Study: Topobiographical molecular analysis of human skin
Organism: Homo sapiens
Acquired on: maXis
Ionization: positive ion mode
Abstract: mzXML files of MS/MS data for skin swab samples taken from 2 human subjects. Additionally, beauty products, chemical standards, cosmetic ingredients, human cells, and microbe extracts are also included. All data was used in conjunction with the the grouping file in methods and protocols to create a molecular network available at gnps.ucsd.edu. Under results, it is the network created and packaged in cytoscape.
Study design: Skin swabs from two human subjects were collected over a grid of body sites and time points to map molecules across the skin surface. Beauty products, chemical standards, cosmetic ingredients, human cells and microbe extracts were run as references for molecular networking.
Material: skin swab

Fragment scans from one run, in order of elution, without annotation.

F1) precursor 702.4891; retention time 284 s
119.0847; 8 | 177.1112; 9 | 197.1904; 10 | 250.2563; 16 | 278.2495; 19 | 280.2608; 24 | 281.2638; 19 | 298.2722; 17 | 316.2850; 100 | 317.2917; 42 | 373.1620; 8 | 378.2139; 9 | 394.1182; 8 | 626.2398; 8

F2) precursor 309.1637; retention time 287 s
107.0468; 53 | 119.0500; 37 | 137.0595; 100 | 161.0604; 62 | 162.0681; 64 | 185.0908; 55 | 215.1049; 44 | 225.0547; 34 | 235.0739; 40 | 236.1736; 31 | 255.1013; 30 | 268.1080; 53 | 277.1203; 43 | 307.1878; 47

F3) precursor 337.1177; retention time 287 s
111.0479; 56 | 125.0969; 59 | 134.0737; 65 | 151.1148; 59 | 169.0944; 56 | 175.9753; 62 | 196.0304; 56 | 199.0034; 74 | 251.1269; 68 | 273.2249; 56 | 317.0752; 56 | 318.2446; 68 | 335.1797; 100 | 335.2215; 68

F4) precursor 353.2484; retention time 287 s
125.0435; 82 | 139.0618; 96 | 179.1438; 93 | 195.0990; 100 | 215.0631; 75 | 295.1230; 71 | 315.1911; 68 | 317.2381; 96 | 322.1829; 96 | 335.1944; 75 | 335.2217; 75 | 337.0278; 79 | 337.1483; 71 | 351.3420; 86

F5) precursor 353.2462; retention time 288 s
117.0583; 68 | 163.1446; 82 | 177.0901; 100 | 179.9270; 71 | 215.1418; 68 | 219.2261; 71 | 238.9929; 86 | 244.1408; 71 | 289.2235; 79 | 291.1981; 71 | 312.2471; 68 | 319.2313; 82 | 330.1070; 100 | 333.2135; 68

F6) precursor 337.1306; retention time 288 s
145.0447; 64 | 149.0249; 58 | 165.0930; 61 | 175.1245; 73 | 177.1006; 70 | 182.1285; 64 | 183.1122; 64 | 191.1811; 76 | 219.2085; 58 | 232.1304; 79 | 247.1165; 70 | 275.2596; 58 | 311.0608; 61 | 335.2240; 100

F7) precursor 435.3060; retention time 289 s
121.0387; 11 | 139.0501; 11 | 169.0117; 8 | 211.0231; 8 | 261.0731; 7 | 271.0613; 8 | 289.0644; 15 | 296.0664; 8 | 317.0704; 18 | 342.0725; 8 | 345.0566; 19 | 373.0588; 11 | 387.0695; 7 | 433.1487; 100

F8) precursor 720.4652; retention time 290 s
106.0870; 6 | 203.1107; 6 | 270.2751; 10 | 271.2770; 8 | 288.2902; 100 | 289.2941; 29 | 289.7953; 6 | 290.2945; 7 | 300.2030; 6 | 403.1006; 50 | 404.1068; 18 | 418.1338; 10 | 433.1499; 96 | 434.1507; 29

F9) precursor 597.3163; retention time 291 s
130.0504; 68 | 171.1386; 100 | 253.1790; 60 | 267.1628; 66 | 276.1674; 60 | 288.1493; 58 | 288.2890; 87 | 293.0602; 58 | 315.1699; 60 | 351.1258; 60 | 440.7484; 63 | 542.7494; 63 | 595.3458; 63 | 595.3619; 66

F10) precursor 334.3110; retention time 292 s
93.0710; 20 | 105.0354; 35 | 139.1111; 32 | 139.1720; 20 | 149.0607; 100 | 150.0626; 35 | 161.0209; 19 | 171.1351; 20 | 199.1323; 20 | 231.1711; 19 | 279.2341; 27 | 282.8884; 23 | 316.2859; 67 | 332.3185; 23

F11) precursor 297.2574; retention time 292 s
103.0773; 8 | 109.0991; 13 | 123.1190; 7 | 125.1324; 11 | 137.1335; 8 | 144.1124; 7 | 221.2264; 7 | 239.2351; 21 | 257.2482; 100 | 258.2522; 26 | 259.2668; 8 | 275.2602; 27 | 279.2281; 20 | 295.1936; 8

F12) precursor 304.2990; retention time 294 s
90.9485; 29 | 111.0814; 33 | 112.0473; 24 | 133.0971; 26 | 139.0759; 24 | 173.1567; 24 | 191.1057; 28 | 219.1319; 26 | 238.2527; 24 | 240.2608; 28 | 256.2650; 65 | 267.1953; 33 | 268.2605; 100 | 286.2738; 93

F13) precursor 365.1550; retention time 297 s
137.0994; 46 | 149.1243; 54 | 171.1247; 49 | 179.1118; 51 | 189.0920; 56 | 212.1263; 46 | 233.1887; 46 | 243.0991; 100 | 267.1595; 49 | 294.1742; 51 | 327.1946; 61 | 338.1601; 61 | 348.2592; 51 | 355.1046; 46

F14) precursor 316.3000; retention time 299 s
105.0317; 50 | 113.0593; 27 | 149.0602; 92 | 150.0635; 14 | 161.1370; 18 | 171.0935; 15 | 213.9071; 18 | 250.2507; 23 | 254.2480; 39 | 268.2199; 16 | 280.2653; 39 | 298.2723; 100 | 302.1662; 17 | 314.3433; 17

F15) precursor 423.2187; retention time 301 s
131.0840; 57 | 144.9968; 48 | 157.1204; 86 | 159.1143; 100 | 171.1395; 82 | 213.0414; 50 | 251.1804; 50 | 255.1663; 48 | 258.8700; 50 | 331.2169; 48 | 368.6896; 64 | 371.2249; 55 | 405.3192; 57 | 408.3041; 50

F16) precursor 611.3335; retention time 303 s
125.0963; 100 | 175.0770; 52 | 267.1562; 50 | 268.2524; 52 | 295.2185; 55 | 305.1837; 50 | 378.2138; 50 | 389.0704; 50 | 398.2336; 70 | 416.2348; 52 | 427.2010; 70 | 445.9684; 57 | 480.8780; 59 | 598.0166; 55

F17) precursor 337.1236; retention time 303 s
125.1279; 32 | 127.1083; 28 | 150.0665; 29 | 166.8654; 31 | 169.1951; 29 | 189.0100; 29 | 191.1480; 31 | 207.1054; 28 | 264.1167; 43 | 281.1222; 32 | 292.1385; 31 | 294.2560; 37 | 335.1432; 46 | 335.2210; 100

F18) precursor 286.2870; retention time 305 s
103.0768; 9 | 159.1348; 6 | 161.1319; 7 | 165.0930; 6 | 188.1473; 6 | 197.1929; 8 | 199.1380; 5 | 209.1850; 5 | 210.1898; 5 | 238.2528; 12 | 250.2510; 8 | 251.2351; 7 | 268.2639; 100 | 269.2660; 21

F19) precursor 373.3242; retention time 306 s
95.0513; 7 | 112.0789; 8 | 118.0477; 7 | 179.1411; 8 | 182.0533; 6 | 190.1708; 6 | 213.0095; 8 | 217.1000; 6 | 254.2478; 100 | 255.2511; 23 | 260.1223; 8 | 308.1991; 7 | 313.2253; 7 | 348.1703; 8

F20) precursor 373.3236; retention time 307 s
108.0824; 7 | 129.0615; 6 | 193.1572; 6 | 254.2479; 100 | 255.2505; 18 | 256.2600; 8 | 268.1418; 6 | 272.1514; 8 | 274.9068; 6 | 310.9872; 6 | 328.1989; 6 | 333.0575; 6 | 335.2199; 6 | 356.2073; 14

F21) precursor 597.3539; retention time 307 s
125.0965; 100 | 155.1246; 38 | 158.1028; 42 | 215.0952; 43 | 223.1469; 40 | 326.0055; 38 | 373.7652; 74 | 399.3773; 40 | 404.2273; 45 | 417.2383; 38 | 431.1800; 38 | 581.3515; 42 | 594.2744; 45 | 595.3439; 51

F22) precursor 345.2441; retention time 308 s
105.0330; 18 | 111.0436; 100 | 112.0453; 15 | 115.1112; 15 | 123.1168; 18 | 129.0551; 93 | 147.0668; 21 | 163.0751; 61 | 163.1468; 23 | 164.0773; 16 | 181.1580; 45 | 199.1676; 65 | 200.1778; 16 | 309.2043; 23

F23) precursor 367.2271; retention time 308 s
98.0912; 8 | 111.1149; 7 | 121.0650; 6 | 181.0889; 6 | 182.9747; 6 | 197.0757; 7 | 229.0961; 6 | 240.1530; 6 | 291.1608; 7 | 325.1051; 8 | 337.1300; 7 | 347.1583; 7 | 349.1393; 10 | 365.1364; 100

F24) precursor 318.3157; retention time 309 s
93.0701; 5 | 105.0674; 8 | 106.0356; 6 | 107.0843; 6 | 107.9688; 6 | 152.1133; 5 | 165.1262; 5 | 177.0906; 5 | 245.2251; 10 | 282.2792; 38 | 283.2787; 9 | 300.2902; 58 | 301.2919; 14 | 316.3199; 100

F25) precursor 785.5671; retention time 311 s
119.0846; 2 | 125.0012; 1 | 268.2637; 92 | 269.2654; 12 | 270.0889; 1 | 270.2705; 4 | 371.3260; 100 | 372.3289; 29 | 373.3314; 4 | 374.2892; 1 | 415.2076; 2 | 437.1942; 2 | 438.1954; 3 | 439.1926; 2

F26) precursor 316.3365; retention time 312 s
105.0339; 64 | 109.0976; 20 | 114.1044; 20 | 139.1087; 19 | 149.0595; 100 | 150.0679; 49 | 155.1061; 23 | 165.1276; 19 | 167.1455; 21 | 269.2617; 21 | 297.2247; 21 | 298.3079; 39 | 300.2889; 23 | 314.3410; 28

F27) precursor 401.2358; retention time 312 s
111.0445; 41 | 129.0502; 46 | 145.0687; 50 | 155.1500; 39 | 191.1040; 74 | 201.1096; 100 | 202.1174; 69 | 233.1152; 41 | 251.1243; 54 | 273.1675; 46 | 326.1562; 41 | 347.6770; 39 | 348.2036; 39 | 399.2246; 43

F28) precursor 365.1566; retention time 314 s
151.1536; 61 | 155.1443; 67 | 162.9871; 53 | 164.0778; 56 | 165.0955; 58 | 181.0755; 53 | 197.1203; 53 | 221.2205; 58 | 243.0933; 100 | 246.0519; 69 | 293.1317; 53 | 302.9408; 61 | 327.2594; 53 | 363.3341; 61

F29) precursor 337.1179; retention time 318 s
126.1398; 18 | 137.0925; 16 | 163.0735; 17 | 171.0442; 16 | 183.1012; 20 | 216.1316; 17 | 221.1468; 16 | 270.2231; 22 | 301.1857; 17 | 306.1504; 18 | 314.0698; 20 | 335.1207; 29 | 335.2186; 100

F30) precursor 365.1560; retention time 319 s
127.0748; 28 | 133.0971; 31 | 143.0880; 31 | 145.1046; 28 | 147.0437; 28 | 147.1161; 33 | 240.2547; 29 | 279.1656; 36 | 302.1075; 31 | 305.1006; 29 | 329.2478; 33 | 332.0532; 28 | 339.7415; 28 | 363.2145; 100

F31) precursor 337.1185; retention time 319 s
107.0679; 20 | 147.0654; 18 | 191.0491; 19 | 203.1079; 15 | 248.8322; 18 | 257.2412; 16 | 315.1558; 18 | 335.1214; 11 | 335.2176; 100

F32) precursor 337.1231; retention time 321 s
105.0327; 34 | 155.9849; 25 | 177.1535; 32 | 216.0846; 25 | 247.2383; 25 | 251.0952; 30 | 300.1270; 30 | 316.3320; 29 | 319.0713; 27 | 331.1624; 27 | 335.2170; 100

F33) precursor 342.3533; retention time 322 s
105.0333; 34 | 133.0328; 13 | 141.9569; 12 | 149.0612; 16 | 163.0747; 100 | 164.0797; 32 | 183.0687; 12 | 222.9894; 12 | 224.0654; 11 | 241.9896; 11 | 255.0805; 11 | 265.0138; 11 | 267.0154; 18 | 307.1903; 18

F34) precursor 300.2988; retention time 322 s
105.0319; 12 | 111.9674; 5 | 125.1035; 5 | 131.0863; 6 | 193.1930; 6 | 239.2364; 14 | 252.2673; 20 | 253.2675; 11 | 257.2480; 16 | 258.2499; 13 | 264.2675; 15 | 275.2557; 9 | 282.2789; 100 | 283.2829; 26

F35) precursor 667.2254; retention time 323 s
125.0946; 4 | 149.0601; 11 | 283.0356; 4 | 321.1808; 4 | 324.2201; 4 | 337.1007; 5 | 350.1652; 4 | 353.0788; 100 | 354.0798; 34 | 355.0760; 15 | 386.0411; 5 | 471.2308; 4 | 501.1468; 4 | 527.8871; 4

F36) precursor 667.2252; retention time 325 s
149.0571; 8 | 155.0997; 6 | 196.0859; 6 | 228.1521; 5 | 253.0523; 6 | 351.1239; 6 | 353.0780; 100 | 354.0839; 19 | 355.0793; 11 | 355.6854; 5 | 568.3712; 6 | 637.5442; 13 | 645.5308; 5 | 665.3301; 8

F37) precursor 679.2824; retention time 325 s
106.0384; 7 | 145.0877; 8 | 190.1185; 6 | 337.1032; 73 | 338.1085; 20 | 339.1624; 7 | 365.1349; 100 | 366.1386; 24 | 380.7427; 7 | 456.9386; 7 | 506.7701; 7 | 525.6464; 7 | 610.5129; 7 | 677.3813; 7

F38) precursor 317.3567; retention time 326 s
105.0333; 31 | 132.0874; 3 | 141.1620; 4 | 149.0598; 100 | 150.0630; 19 | 151.0660; 5 | 154.0048; 3 | 161.0940; 3 | 177.0917; 4 | 225.1888; 3 | 271.2140; 3 | 272.2988; 5 | 294.0650; 3 | 298.3084; 8

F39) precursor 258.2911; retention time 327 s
104.0752; 33 | 121.1021; 34 | 131.1030; 30 | 134.9984; 34 | 153.1843; 31 | 154.9388; 34 | 167.0740; 36 | 179.0825; 36 | 179.1809; 33 | 184.0600; 33 | 200.1998; 36 | 201.1856; 61 | 240.2688; 100 | 241.2739; 42

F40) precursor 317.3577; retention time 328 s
105.0326; 43 | 141.0901; 9 | 141.1255; 8 | 149.0603; 100 | 150.0617; 7 | 177.0907; 6 | 182.1645; 6 | 205.1928; 7 | 226.2143; 9 | 233.2293; 7 | 245.2243; 10 | 263.2357; 14 | 281.2499; 11 | 299.2631; 8

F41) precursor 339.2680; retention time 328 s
121.0605; 4 | 141.9573; 10 | 149.0685; 4 | 159.9684; 4 | 160.9679; 4 | 163.0731; 4 | 177.1720; 4 | 185.1323; 4 | 212.0879; 14 | 215.0358; 4 | 223.1051; 5 | 230.0992; 4 | 257.2506; 4 | 337.1040; 100

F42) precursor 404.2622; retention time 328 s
107.0492; 19 | 108.0521; 10 | 135.0800; 37 | 161.0934; 9 | 173.1059; 11 | 175.1191; 8 | 191.1067; 100 | 192.1103; 18 | 231.1710; 7 | 237.1491; 95 | 238.1506; 15 | 239.1526; 6 | 367.2250; 7 | 371.2426; 7

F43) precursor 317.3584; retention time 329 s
105.0339; 33 | 111.1165; 14 | 114.9703; 9 | 141.1728; 9 | 143.9930; 9 | 149.0595; 100 | 150.0655; 17 | 161.1302; 13 | 169.1202; 10 | 179.1430; 11 | 211.1709; 10 | 223.0666; 10 | 245.2236; 12 | 263.2418; 11

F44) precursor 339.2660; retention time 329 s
97.9668; 5 | 105.0388; 5 | 154.9413; 5 | 159.9756; 6 | 166.0369; 5 | 203.1117; 5 | 210.0600; 5 | 212.0862; 7 | 219.1318; 5 | 222.0923; 8 | 227.1651; 5 | 247.1414; 5 | 293.1384; 6 | 337.1049; 100

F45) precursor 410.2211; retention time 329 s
105.0368; 56 | 129.0546; 54 | 149.0248; 51 | 175.1165; 51 | 177.0921; 100 | 191.1040; 54 | 197.1872; 67 | 233.1522; 51 | 257.1837; 62 | 312.0678; 51 | 362.1942; 62 | 371.7268; 69 | 381.1852; 54 | 386.1230; 59

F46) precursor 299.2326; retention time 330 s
95.0822; 20 | 151.1487; 21 | 159.9681; 20 | 229.0780; 22 | 239.2370; 89 | 253.1967; 22 | 257.2456; 100 | 258.2497; 50 | 275.2532; 32 | 276.2640; 30 | 282.1432; 20 | 282.2000; 20 | 282.2787; 48 | 284.2945; 43

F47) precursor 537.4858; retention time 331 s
127.0770; 7 | 175.9937; 8 | 185.1459; 8 | 207.1455; 7 | 280.2236; 100 | 281.2278; 37 | 282.2357; 9 | 285.2726; 8 | 332.8723; 7 | 402.1671; 9 | 442.4695; 8 | 467.7715; 7 | 468.2144; 8 | 531.3879; 9

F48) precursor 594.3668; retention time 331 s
133.0856; 10 | 140.0035; 9 | 235.1358; 9 | 295.1570; 9 | 298.1911; 9 | 299.1791; 9 | 335.1314; 12 | 335.2190; 70 | 336.2255; 16 | 337.1039; 100 | 338.1071; 23 | 443.8004; 9 | 469.6567; 10 | 592.2982; 9

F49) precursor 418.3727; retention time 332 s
100.0721; 9 | 118.0884; 14 | 119.0889; 13 | 156.1748; 53 | 157.1788; 14 | 187.1933; 9 | 209.1533; 12 | 260.2216; 65 | 276.2166; 100 | 277.2214; 15 | 337.2028; 9 | 372.3502; 14 | 373.3511; 12 | 409.6775; 10

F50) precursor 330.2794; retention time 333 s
105.0331; 16 | 113.0946; 6 | 121.0997; 19 | 123.1167; 10 | 127.1083; 7 | 139.1096; 9 | 149.0603; 100 | 150.0624; 8 | 175.1112; 9 | 185.1182; 7 | 259.2067; 9 | 277.2152; 12 | 295.2277; 18 | 296.2218; 7

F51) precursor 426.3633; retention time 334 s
133.0864; 31 | 172.9396; 12 | 177.1129; 35 | 221.1413; 15 | 283.1739; 68 | 284.1786; 10 | 305.1077; 13 | 323.1181; 20 | 341.1295; 37 | 359.1335; 11 | 364.1466; 15 | 400.7887; 11 | 409.3146; 100 | 410.3170; 29

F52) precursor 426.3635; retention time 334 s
133.0866; 35 | 177.1132; 15 | 215.1970; 9 | 259.2235; 24 | 283.1742; 22 | 284.1820; 9 | 305.1126; 14 | 323.1222; 12 | 341.1313; 14 | 342.1355; 9 | 359.1444; 8 | 364.1451; 9 | 409.3156; 100 | 410.3205; 30

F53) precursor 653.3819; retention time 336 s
112.0768; 25 | 119.0846; 33 | 185.0755; 25 | 241.0904; 25 | 337.1037; 63 | 338.1107; 35 | 365.1326; 28 | 411.2365; 37 | 511.3969; 29 | 514.8720; 25 | 615.3659; 27 | 616.3532; 25 | 651.3323; 27 | 651.4314; 100

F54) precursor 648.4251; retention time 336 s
177.1069; 16 | 227.1291; 22 | 255.1587; 19 | 337.0980; 14 | 415.2330; 42 | 416.2357; 19 | 425.2485; 19 | 443.2635; 39 | 444.2628; 14 | 595.3427; 25 | 613.3544; 40 | 629.4512; 31 | 631.3690; 24 | 646.4732; 100

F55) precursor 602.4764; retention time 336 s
111.0793; 33 | 133.0835; 31 | 177.1141; 41 | 215.2000; 41 | 227.1252; 66 | 228.1313; 34 | 259.2219; 29 | 265.1695; 33 | 321.1499; 35 | 397.2239; 71 | 399.2360; 50 | 415.2287; 48 | 569.3297; 42 | 585.4195; 100

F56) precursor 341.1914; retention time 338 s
105.0337; 27 | 105.0686; 19 | 107.0491; 11 | 117.0717; 7 | 119.0816; 7 | 133.0643; 20 | 135.0808; 17 | 145.0648; 11 | 147.0809; 7 | 163.0760; 35 | 173.0968; 21 | 191.1068; 100 | 325.1433; 27 | 326.1464; 11

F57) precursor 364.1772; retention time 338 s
105.0287; 100 | 161.0941; 74 | 163.0709; 74 | 187.1478; 81 | 199.1661; 93 | 217.1440; 85 | 263.0775; 78 | 309.2401; 70 | 359.1361; 70 | 362.2360; 89

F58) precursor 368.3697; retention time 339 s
95.0823; 22 | 106.0499; 24 | 117.0647; 22 | 131.1136; 22 | 169.0452; 26 | 190.0967; 23 | 227.1305; 23 | 282.2762; 49 | 295.2247; 26 | 309.2750; 26 | 325.1408; 23 | 357.2847; 23 | 361.1357; 23 | 366.1400; 100

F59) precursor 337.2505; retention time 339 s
117.0733; 73 | 119.0499; 77 | 131.0840; 73 | 141.0665; 100 | 143.0832; 88 | 177.1244; 73 | 187.0009; 88 | 230.1023; 81 | 240.0821; 77 | 259.1964; 85 | 277.1496; 77 | 280.2629; 81 | 297.8582; 81 | 299.1739; 100

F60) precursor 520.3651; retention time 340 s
103.9415; 13 | 104.1072; 69 | 105.0357; 12 | 124.9998; 56 | 163.0761; 18 | 184.0729; 100 | 184.1087; 13 | 185.0772; 12 | 200.1623; 14 | 258.1173; 17 | 337.1776; 13 | 502.3268; 43 | 505.4959; 14 | 507.4945; 28
